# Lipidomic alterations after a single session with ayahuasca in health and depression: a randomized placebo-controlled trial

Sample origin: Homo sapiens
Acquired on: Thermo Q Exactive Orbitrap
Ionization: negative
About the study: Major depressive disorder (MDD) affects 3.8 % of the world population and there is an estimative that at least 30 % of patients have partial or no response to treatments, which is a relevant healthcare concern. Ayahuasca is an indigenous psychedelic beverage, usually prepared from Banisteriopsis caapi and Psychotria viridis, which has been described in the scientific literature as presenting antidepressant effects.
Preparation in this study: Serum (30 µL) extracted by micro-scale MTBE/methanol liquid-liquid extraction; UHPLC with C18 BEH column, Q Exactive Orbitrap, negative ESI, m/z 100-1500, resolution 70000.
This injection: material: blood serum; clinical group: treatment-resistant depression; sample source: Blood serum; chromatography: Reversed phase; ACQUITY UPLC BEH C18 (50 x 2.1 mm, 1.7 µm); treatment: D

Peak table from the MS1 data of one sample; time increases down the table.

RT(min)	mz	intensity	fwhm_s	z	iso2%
0.87	418.9670	1.9e5	34	-	-
0.87	181.0094	1.6e5	38	-	-
0.87	146.0459	1.5e5	7	-	-
0.87	221.1545	1.5e5	5	-	-
0.87	467.3112	1.4e5	4	-	-
0.87	240.9453	1.4e5	9	-	-
0.87	440.9491	1.2e5	24	-	-
0.87	241.1808	8.3e4	55	-	-
0.87	276.9684	6.5e4	11	-	-
0.88	236.1053	3.3e5	4	-	-
0.88	378.1536	1.2e5	6	-	-
0.88	146.9706	1.1e5	7	-	-
0.88	195.1390	1.0e5	7	-	-
0.88	239.0956	7.8e4	4	-	-
0.88	118.0411	7.1e4	27	-	-
0.89	151.0261	1.3e5	4	-	-
0.89	145.0869	8.8e4	98	-	-
0.89	168.9993	8.1e4	34	-	-
0.89	357.9743	7.6e4	10	-	-
0.89	431.2283	7.5e4	59	-	-
0.91	265.1480	4.4e5	4	-	-
0.91	239.1288	2.4e5	9	-	-
0.91	396.8762	1.4e5	31	-	-
0.91	125.9000	1.2e5	12	-	-
0.91	396.1459	1.2e5	4	-	-
0.91	512.8381	1.0e5	19	-	-
0.91	300.9120	9.4e4	11	-	-
0.91	516.8093	9.0e4	6	-	-
0.91	214.8326	8.0e4	21	-	-
0.91	334.9382	7.9e4	7	-	-
0.91	327.0004	6.9e4	54	-	-
0.91	122.0248	6.6e4	26	-	-
0.92	194.9398	1.8e5	37	-	-
0.92	316.9242	1.7e5	24	-	-
0.92	332.8838	1.5e5	7	-	-
0.92	556.8563	1.5e5	10	-	-
0.92	356.9756	1.4e5	11	-	-
0.92	435.8609	1.4e5	8	-	-
0.92	385.9703	1.2e5	12	-	-
0.92	654.8085	1.2e5	8	-	-
0.92	397.9306	1.1e5	9	-	-
0.92	334.9927	1.1e5	14	-	-
0.92	172.9500	9.4e4	16	-	-
0.92	436.8578	9.2e4	8	-	-
0.92	393.1714	8.0e4	7	-	-
0.92	336.8936	7.8e4	6	-	-
0.92	270.9260	7.4e4	11	-	-
0.92	262.9896	7.1e4	7	-	-
0.92	475.8534	7.1e4	65	-	-
0.92	300.2624	7.1e4	4	-	-
0.93	278.0005	2.9e5	67	-	-
0.93	254.9065	1.3e5	68	-	-
0.93	476.8508	8.8e4	7	-	-
0.93	474.9079	8.3e4	46	-	-
0.93	212.8348	7.1e4	15	-	-
0.93	382.9415	6.7e4	3	-	-
0.94	119.0350	2.1e5	4	-	-
0.94	143.0348	1.7e5	7	-	-
0.94	496.8900	1.6e5	32	-	-
0.94	279.0388	1.5e5	4	-	-
0.94	243.0621	1.1e5	4	-	-
0.94	616.8228	8.4e4	35	-	-
0.95	267.0735	3.1e5	5	-	-
0.95	239.0771	2.8e5	4	-	-
0.95	171.0274	2.8e5	10	-	-
0.95	161.0455	2.5e5	7	-	-
0.95	113.0244	2.0e5	4	-	-
0.95	101.0244	1.5e5	5	-	-
0.95	199.0379	1.2e5	4	-	-
0.95	306.0578	1.1e5	4	-	-
0.97	209.0043	1.7e5	35	-	-
0.97	500.9159	1.1e5	27	-	-
0.97	415.2335	7.6e4	26	-	-
0.97	330.0690	6.9e4	4	-	-
0.98	381.0091	3.2e5	22	-	-
0.98	174.0019	3.1e5	7	-	-
0.98	124.0073	2.8e5	4	-	-
0.98	358.9453	2.7e5	27	-	-
0.98	140.9718	2.5e5	13	-	-
0.98	223.0824	1.7e5	5	-	-
0.98	469.0291	1.3e5	25	-	-
0.98	373.0103	1.0e5	22	-	-
0.98	463.0122	1.0e5	18	-	-
0.98	229.1444	7.4e4	35	-	-
0.98	597.2547	7.0e4	4	-	-
0.98	277.1810	6.8e4	4	-	-
0.98	131.0614	6.6e4	18	-	-
0.99	467.1919	1.6e5	5	-	-
0.99	208.9849	1.4e5	4	-	-
0.99	146.9827	8.6e4	10	-	-
0.99	345.0154	8.4e4	24	-	-
0.99	141.0276	8.4e4	15	-	-
0.99	181.0716	8.1e4	5	-	-
0.99	333.1555	7.3e4	5	-	-
0.99	111.0200	6.9e4	58	-	-
1.00	217.0482	8.1e4	5	-	-
1.02	474.8537	2.6e5	38	-	-
1.02	309.1739	1.6e5	4	-	-
1.02	136.0166	1.3e5	6	-	-
1.02	407.1708	8.7e4	4	-	-
1.02	213.0557	6.9e4	8	-	-
1.03	277.1080	2.5e5	5	-	-
1.03	141.0613	2.1e5	38	-	-
1.03	411.1574	1.8e5	5	-	-
1.04	151.0399	3.5e5	9	-	-
1.04	438.1768	1.3e5	6	-	-
1.04	393.1713	1.2e5	7	-	-
1.04	249.1495	7.7e4	81	-	-
1.05	180.0665	2.8e5	10	-	-
1.05	297.1345	1.6e5	6	-	-
1.05	514.3244	1.6e5	4	-	-
1.05	357.1554	1.1e5	7	-	-
1.05	353.1999	8.2e4	5	-	-
1.05	172.1060	7.3e4	16	-	-
1.05	163.0763	6.7e4	10	-	-
1.05	470.2791	6.6e4	4	-	-
1.06	487.3057	1.0e5	4	-	-
1.08	477.2128	1.8e5	4	1	-
1.08	396.1460	8.5e4	13	-	-
1.08	146.9195	7.3e4	4	-	-
1.08	147.0144	7.3e4	11	-	-
1.08	112.0516	7.0e4	4	-	-
1.09	312.1722	2.2e5	7	-	-
1.09	146.9716	1.7e5	16	-	-
1.09	169.1234	7.2e4	18	-	-
1.09	116.0798	7.1e4	16	-	-
1.09	389.1815	6.7e4	13	-	-
1.10	313.1651	8.2e4	13	-	-
1.11	203.0826	3.4e5	8	-	-
1.11	165.0408	1.0e5	21	-	-
1.11	337.2360	7.0e4	8	-	-
1.11	398.9274	6.9e4	10	-	-
1.11	470.8280	6.6e4	55	-	-
1.14	140.9730	2.2e5	11	-	-
1.14	146.9181	7.9e4	36	-	-
1.15	172.9500	8.8e4	11	-	-
1.15	141.0633	8.4e4	6	-	-
1.15	147.9701	8.4e4	15	-	-
1.15	246.0747	6.8e4	10	-	-
1.15	313.2384	6.7e4	17	-	-
1.16	164.0717	2.9e5	9	-	-
1.16	146.9597	1.7e5	26	-	-
1.16	378.0584	9.0e4	41	-	-
1.18	116.0717	2.2e5	10	-	-
1.18	114.0560	1.5e5	7	-	-
1.18	125.8999	1.1e5	13	-	-
1.18	449.0977	7.0e4	47	-	-
1.18	225.1495	6.6e4	8	-	-
1.19	141.0113	4.3e5	18	-	-
1.19	326.1876	2.2e5	15	-	-
1.19	212.0903	1.6e5	8	-	-
1.19	198.0747	1.1e5	7	-	-
1.19	445.2440	8.0e4	12	-	-
1.19	270.9263	7.7e4	48	-	-
1.20	219.1058	2.9e5	5	-	-
1.20	410.1620	1.1e5	9	-	-
1.20	357.9744	8.0e4	17	-	-
1.20	407.1872	7.0e4	15	-	-
1.20	196.0590	6.6e4	4	-	-
1.21	275.9712	8.1e4	25	-	-
1.21	374.9486	7.8e4	27	-	-
1.21	175.9541	6.8e4	20	-	-
1.22	141.0288	6.9e4	19	-	-
1.22	327.1447	6.9e4	5	-	-
1.22	245.1029	6.8e4	4	-	-
1.24	445.1867	3.4e5	5	1	-
1.24	230.0391	1.5e5	13	-	-
1.24	147.0129	8.1e4	38	-	-
1.25	145.0618	2.8e5	11	-	-
1.26	146.9601	1.5e5	31	-	-
1.26	343.1760	7.5e4	29	-	-
1.26	719.3438	6.7e4	4	-	-
1.27	256.9194	9.4e4	15	-	-
1.27	171.0200	8.8e4	125	-	-
1.27	231.9434	7.7e4	20	-	-
1.29	172.9655	1.1e5	7	-	-
1.29	337.9650	6.7e4	38	-	-
1.30	271.2280	8.5e4	112	-	-
1.30	755.0720	8.1e4	4	-	-
1.30	337.2053	6.8e4	4	-	-
1.30	456.8431	6.7e4	41	-	-
1.31	758.0463	2.5e5	6	1	-
1.31	146.9720	1.4e5	6	-	-
1.31	125.9000	9.9e4	8	-	-
1.32	357.1914	8.3e4	6	-	-
1.32	225.1132	7.7e4	127	-	-
1.35	490.8279	8.3e4	13	-	-
1.35	336.8935	7.5e4	21	-	-
1.36	424.1776	7.2e4	8	-	-
1.37	239.0957	6.7e4	18	-	-
1.38	144.0277	2.1e5	13	-	-
1.38	141.0626	1.6e5	10	-	-
1.38	352.9379	1.3e5	8	-	-
1.38	314.9819	1.3e5	46	-	-
1.38	172.9652	9.9e4	12	-	-
1.38	494.9076	7.7e4	14	-	-
1.38	450.8346	7.0e4	7	-	-
1.40	320.9969	2.8e5	16	-	-
1.40	238.9939	2.2e5	9	-	-
1.40	270.9350	2.0e5	15	-	-
